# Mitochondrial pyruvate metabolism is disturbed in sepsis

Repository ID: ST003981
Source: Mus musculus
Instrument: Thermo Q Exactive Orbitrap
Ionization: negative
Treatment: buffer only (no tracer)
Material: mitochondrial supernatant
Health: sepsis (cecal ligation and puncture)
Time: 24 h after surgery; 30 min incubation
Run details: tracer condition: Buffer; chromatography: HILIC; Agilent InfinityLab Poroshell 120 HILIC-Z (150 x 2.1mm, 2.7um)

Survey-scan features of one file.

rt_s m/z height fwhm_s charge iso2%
48 233.867 7.7e6 4 - -
48 117.929 7.1e6 7 1 -
48 99.926 4.8e6 3 - -
48 232.869 4.3e6 5 - -
48 132.923 4.0e6 3 - -
48 114.934 3.3e6 6 - -
48 409.828 2.5e6 2 - -
48 131.944 2.3e6 3 - -
48 113.926 2.2e6 3 - -
48 200.859 2.2e6 2 - -
48 118.927 1.6e6 9 - -
48 307.903 1.6e6 2 - -
48 234.864 1.5e6 5 - -
48 230.869 1.2e6 2 - -
48 235.979 1.1e6 2 - -
48 234.867 8.4e5 4 - -
48 217.853 5.8e5 4 - -
48 235.865 5.0e5 3 - -
48 133.924 4.0e5 4 - -
48 231.872 3.9e5 3 - -
48 97.931 3.6e5 2 - -
48 205.845 2.9e5 4 - -
48 115.923 2.9e5 2 - -
48 216.853 2.6e6 5 - -
48 201.859 4.5e5 2 - -
48 188.879 4.1e5 3 - -
49 142.944 3.9e5 14 - -
49 174.934 1.1e6 17 - -
49 202.987 3.0e5 9 - -
50 159.939 1.2e6 16 1 -
50 156.945 5.4e5 15 - -
51 161.045 4.6e6 38 - -
51 125.024 1.0e6 24 - -
51 257.924 5.5e5 12 - -
52 179.056 1.1e6 50 - -
53 235.980 3.5e5 4 - -
55 147.030 3.3e5 8 - -
55 101.024 2.9e6 50 - -
56 131.035 1.6e6 50 - -
57 141.017 8.8e6 12 - -
57 115.040 1.3e6 50 - -
57 149.045 3.2e5 648 - -
61 283.010 3.1e5 11 - -
62 122.025 1.6e6 53 1 -
63 127.001 3.6e6 10 1 -
63 223.019 2.3e6 7 1 -
63 297.025 1.9e6 11 1 -
63 305.022 1.0e6 5 1 -
63 398.981 8.2e5 7 - -
63 291.006 3.3e5 5 - -
63 198.931 2.9e5 7 - -
63 317.980 2.9e5 11 - -
63 481.982 2.9e5 5 - -
64 237.005 1.9e6 11 - -
64 266.139 1.3e6 7 1 -
64 399.978 1.2e6 7 1 -
64 219.991 5.9e5 6 - -
64 236.007 4.1e5 9 - -
64 314.977 3.3e5 26 - -
64 385.962 3.3e5 7 - -
64 209.004 3.1e5 7 - -
64 252.123 3.1e5 7 - -
64 378.030 3.0e5 8 - -
65 115.921 1.0e7 3 - -
65 113.024 2.4e6 50 - -
65 166.072 1.4e6 7 1 -
65 89.024 1.1e6 47 - -
65 112.986 6.3e5 18 - -
66 184.136 6.8e6 8 1 -
66 183.130 8.9e5 8 - -
66 140.121 8.0e5 8 - -
66 299.005 7.3e5 8 1 -
66 115.921 8.7e6 2 - -
66 217.002 6.3e6 26 1 -
66 232.999 4.8e5 12 - -
67 393.962 4.2e5 29 - -
69 202.987 6.4e5 26 - -
69 147.030 3.4e5 31 - -
72 412.932 3.4e5 27 - -
79 184.136 1.7e6 8 - -
81 268.941 3.9e5 24 - -
85 201.025 7.1e5 31 - -
85 115.921 6.7e6 4 - -
85 121.029 1.5e6 52 1 -
86 155.002 2.5e6 46 - -
86 291.987 6.7e5 30 - -
86 411.934 5.2e5 27 - -
88 302.232 3.6e5 45 - -
88 257.924 3.4e5 27 - -
88 410.936 3.0e5 26 - -
90 316.115 4.5e5 4 - -
90 214.048 3.5e5 4 - -
91 186.100 7.8e6 2 1 2
91 94.030 1.4e6 47 - -
91 90.019 5.1e5 44 - -
91 246.120 4.6e6 4 1 -
91 222.076 2.0e6 4 - -
91 232.105 1.4e6 4 - -
91 124.066 1.3e6 4 - -
91 185.093 1.1e6 4 - -
91 249.095 9.2e5 4 - -
91 177.965 8.5e5 4 - -
91 303.037 6.1e5 4 - -
91 224.073 6.1e5 4 - -
91 167.083 4.5e5 4 - -
91 302.039 3.7e5 2 - -
91 92.043 3.7e5 4 - -
91 93.049 3.6e5 3 - -
91 106.918 3.4e5 4 - -
91 245.114 3.1e5 4 - -
91 241.004 3.1e5 4 - -
91 168.089 2.9e5 4 - -
92 119.035 1.6e6 46 - -
94 469.117 4.0e5 3 - -
94 540.050 2.9e5 3 - -
94 458.046 4.1e6 16 - -
94 483.132 3.3e6 3 1 -
94 457.049 2.3e6 3 - -
94 517.071 1.2e6 3 - -
94 398.025 8.7e5 3 - -
94 423.111 5.4e5 3 - -
94 397.027 4.3e5 3 - -
94 519.066 4.0e5 4 - -
95 75.916 2.5e6 2 - -
95 454.041 3.2e5 5 - -
95 404.103 1.0e7 15 1 4
95 75.916 9.0e6 2 - -
95 765.226 1.8e6 13 - -
95 432.134 1.7e6 7 1 -
95 741.142 1.1e6 9 - -
95 443.139 8.5e5 7 1 -
95 845.275 2.9e5 5 1 -
96 417.123 6.0e6 6 1 4
96 82.585 4.6e5 5 - -
96 71.013 2.9e5 3 - -
97 76.028 5.1e6 4 - -
97 76.027 2.8e6 4 - -
97 729.229 1.8e6 5 1 10
97 415.108 1.7e6 6 1 -
97 89.024 1.4e6 3 - -
97 431.139 1.4e6 6 1 20
97 82.586 1.1e6 2 - -
97 89.024 1.0e6 7 - -
97 89.023 8.5e5 3 - -
97 445.119 6.6e5 6 1 -
97 100.284 6.1e5 6 - -
97 441.124 6.1e5 7 - -
97 170.809 5.6e5 4 - -
97 681.209 5.5e5 3 1 -
97 85.279 3.8e5 6 - -
97 429.161 3.2e5 3 - -
97 113.930 3.1e5 4 - -
97 399.113 3.1e5 5 - -
97 459.043 5.1e6 15 1 5
97 433.119 3.0e6 5 1 -
97 719.200 1.9e6 6 1 34
97 388.108 1.1e6 6 1 -
97 500.234 6.9e5 7 1 -
97 736.134 5.2e5 6 1 -
97 384.113 5.2e5 5 - -
97 85.029 5.1e5 2 - -
97 684.252 5.1e5 5 - -
97 339.091 3.6e5 3 - -
97 463.129 3.3e5 6 - -
98 464.140 5.9e5 7 1 -
98 147.030 3.7e5 5 - -
98 740.141 3.5e6 9 - -
98 87.045 3.4e6 111 - -
98 739.143 2.2e6 9 - -
98 429.124 2.1e6 8 1 -
98 445.155 1.3e6 7 1 -
98 766.230 5.8e5 10 - -
98 742.144 4.7e5 8 - -
99 115.040 1.3e6 3 1 -
99 435.090 3.6e5 9 - -
99 455.100 3.3e5 14 - -
99 563.183 3.1e5 7 - -
99 341.102 2.5e6 9 - -
99 130.944 2.0e6 2 - -
99 431.023 4.6e5 16 - -
99 825.246 3.4e5 10 - -
100 235.973 1.0e7 3 - -
100 114.056 2.6e6 20 - -
100 156.012 2.4e6 10 - -
100 550.154 3.4e5 5 - -
101 341.093 5.8e5 5 - -
101 115.921 9.6e6 3 - -
102 116.928 7.7e6 5 - -
102 130.944 6.1e6 3 - -
102 892.293 5.1e6 9 1 10
102 395.171 1.2e6 7 1 -
102 246.120 6.1e5 10 - -
103 119.035 2.1e6 9 - -
103 186.100 8.1e5 11 - -
103 117.919 5.0e5 11 - -
103 128.950 4.6e5 10 - -
103 100.934 5.3e6 10 - -
103 161.045 3.8e6 31 - -
103 101.024 2.9e6 110 - -
103 158.939 2.8e6 4 - -
103 132.923 2.0e6 11 - -
103 79.957 7.0e5 5 - -
103 644.349 4.0e5 5 1 -
103 208.058 3.6e5 13 - -
104 235.973 1.0e7 4 - -
104 130.944 8.6e6 9 1 3
104 236.970 2.8e6 7 - -
104 302.232 2.1e6 4 1 -
104 116.921 2.1e6 12 1 -
104 158.118 1.9e6 4 - -
104 99.926 1.7e6 12 - -
104 131.944 1.0e6 10 - -
104 471.065 9.9e5 9 1 10
104 113.926 9.6e5 12 - -
104 101.934 5.7e5 9 - -
104 439.084 4.2e5 18 - -
104 147.030 4.0e5 8 - -
104 98.939 3.3e5 10 - -
105 660.344 3.3e5 9 1 -
105 221.957 5.1e5 8 - -
105 550.203 3.1e5 7 - -
106 483.132 3.3e6 14 1 -
106 158.939 2.7e6 12 - -
106 423.110 5.5e5 14 - -
106 236.970 3.7e6 2 - -
107 119.035 2.1e6 3 - -
107 158.119 2.4e6 20 1 -
107 75.009 1.6e6 110 - -
107 307.989 1.2e6 12 1 -
107 209.064 7.3e5 13 - -
107 221.957 6.9e5 2 - -
108 79.957 7.5e5 9 - -
109 212.075 9.8e6 11 - -
109 160.935 6.2e5 13 - -
109 174.113 5.5e5 21 - -
109 417.135 4.5e5 9 - -
109 209.061 3.5e5 12 - -
109 632.184 3.5e5 11 1 -
110 141.017 7.4e6 9 - -
110 208.060 4.5e5 10 - -
110 147.030 3.1e5 5 - -
112 236.970 7.5e6 6 - -
112 290.067 8.7e5 13 - -
113 116.928 6.7e6 2 - -
113 385.023 6.1e5 30 - -
114 122.025 1.8e6 15 - -
114 236.971 9.6e6 3 - -
114 217.002 2.9e6 13 - -
114 155.002 2.6e6 11 - -
114 113.024 2.2e6 110 - -
114 119.035 2.1e6 65 - -
114 121.029 1.8e6 16 - -
114 131.035 1.6e6 109 - -
115 141.017 9.6e6 14 - -
116 94.030 1.4e6 18 - -
116 384.025 4.8e5 32 - -
117 263.993 3.4e5 28 - -
117 208.070 3.0e5 4 - -
119 161.045 3.3e6 3 - -
119 158.939 1.9e6 75 - -
119 249.977 1.5e6 75 1 -
119 232.975 9.7e5 59 1 22
119 191.984 4.6e5 76 - -
120 411.934 9.7e5 48 - -
120 370.921 8.6e5 60 - -
120 448.899 4.7e5 77 - -
120 147.030 3.2e5 14 - -
122 291.987 7.8e5 59 - -
122 369.923 7.2e5 65 - -
122 412.932 6.7e5 54 - -
122 410.936 5.2e5 54 - -
122 371.919 3.0e5 53 - -
123 116.929 7.3e6 4 - -
124 116.928 8.7e6 2 - -
126 413.929 4.0e5 54 - -
127 161.045 3.6e6 11 - -
127 155.002 3.0e6 12 - -
127 207.967 4.8e5 74 - -
127 233.867 3.4e5 83 - -
127 115.921 4.5e6 7 - -
128 447.901 4.4e5 82 - -
129 116.928 8.2e6 3 - -
129 114.056 2.1e6 90 - -
130 141.017 8.7e6 8 - -
130 115.921 4.6e6 5 - -
130 155.002 3.0e6 5 - -
130 116.929 8.9e6 4 - -
133 235.978 8.6e5 3 - -
134 116.929 9.1e6 4 - -
134 115.921 4.8e6 14 - -
134 156.103 2.2e6 90 - -
143 141.017 8.5e6 8 - -
146 116.928 9.1e6 6 - -
152 116.928 1.0e7 5 - -
152 141.017 9.0e6 5 - -
152 115.921 4.9e6 19 - -
152 155.002 3.2e6 33 - -
152 121.029 1.6e6 73 - -
155 141.017 8.7e6 6 - -
164 141.017 9.3e6 18 - -
164 161.045 3.6e6 45 - -
164 147.030 3.4e5 162 - -
165 116.928 9.6e6 15 - -
171 115.921 4.5e6 15 - -
171 155.002 3.2e6 15 - -
177 119.035 2.0e6 5 - -
181 141.017 8.8e6 6 - -
181 116.929 8.4e6 6 - -
182 119.035 1.6e6 6 - -
185 116.928 8.1e6 4 - -
186 122.025 1.6e6 90 - -
186 119.035 1.5e6 4 - -
186 94.030 1.4e6 90 - -
189 141.017 9.2e6 12 - -
189 155.002 3.2e6 15 - -
189 161.046 3.0e6 28 - -
189 119.035 2.0e6 13 - -
190 116.928 8.8e6 9 - -
193 116.929 9.2e6 8 - -
193 115.921 4.6e6 16 - -
194 141.017 8.7e6 2 - -
201 115.921 4.2e6 8 - -
202 141.017 9.3e6 8 - -
202 155.002 3.3e6 9 - -
203 116.929 8.0e6 3 - -
207 141.017 9.2e6 2 - -
211 116.929 8.7e6 11 - -
211 236.971 7.9e6 146 - -
211 119.035 1.7e6 7 - -
213 141.017 1.0e7 9 - -
213 161.046 3.1e6 53 - -
214 115.921 4.3e6 53 - -
218 116.929 8.8e6 9 - -
220 141.017 1.0e7 7 - -
220 119.035 1.5e6 5 - -
232 119.035 2.0e6 17 - -
233 141.017 9.8e6 3 - -
240 119.035 2.0e6 15 - -
250 116.929 9.5e6 6 - -
254 119.035 1.9e6 17 - -
259 155.002 3.6e6 53 - -
259 156.103 2.6e6 53 - -
259 114.056 1.9e6 53 - -
259 79.957 3.3e5 4 - -
265 116.928 9.5e6 9 - -
266 208.059 3.3e5 9 - -
271 208.059 3.8e5 12 - -
273 99.009 9.6e5 4 - -
275 116.928 1.0e7 9 - -
275 155.002 4.2e6 16 - -
275 101.024 2.7e6 150 - -
275 115.921 3.4e6 97 - -
275 161.045 3.3e6 97 - -
275 113.024 2.2e6 103 - -
276 119.035 2.3e6 20 1 -
287 79.957 7.1e5 27 - -
287 208.059 5.4e5 3 - -
295 208.059 1.3e6 9 - -
295 208.055 3.2e5 9 - -
298 79.957 2.5e6 22 - -
298 209.062 6.5e5 27 - -
299 290.067 3.4e6 41 1 -
299 307.989 2.0e6 23 1 4
299 209.064 1.3e6 36 - -
299 276.051 8.4e5 39 - -
299 372.069 3.2e5 38 - -
299 417.136 2.9e6 16 1 9
299 384.025 1.3e6 25 1 39
299 385.023 1.0e6 24 1 -
299 304.051 4.9e5 40 - -
299 578.279 3.7e5 17 1 -
300 439.118 9.4e5 20 - -
300 357.999 3.2e5 19 - -
300 467.027 3.0e5 28 - -
301 208.069 8.2e5 19 - -
302 503.227 3.0e5 31 - -
302 147.030 3.0e5 6 - -
302 208.060 1.3e6 11 - -
302 306.040 3.8e5 26 - -
303 208.059 1.4e6 20 - -
303 208.072 3.2e5 11 - -
311 119.035 2.1e6 38 - -
314 382.028 4.0e5 46 - -
322 113.024 2.0e6 20 - -
333 119.035 2.1e6 28 - -
338 155.002 5.2e6 64 - -
338 113.024 2.1e6 27 - -
338 94.030 1.6e6 150 - -
341 194.906 9.4e5 41 - -
349 156.103 4.2e6 97 - -
351 114.056 2.8e6 97 - -
351 117.929 1.9e6 139 - -
355 176.093 3.1e5 328 - -
355 147.030 3.0e5 48 - -
357 141.015 4.7e5 2 - -
366 156.103 4.7e6 155 1 -
368 147.030 3.1e5 4 - -
371 202.987 8.9e5 183 - -
373 155.002 5.6e6 35 - -
373 236.971 9.5e6 11 - -
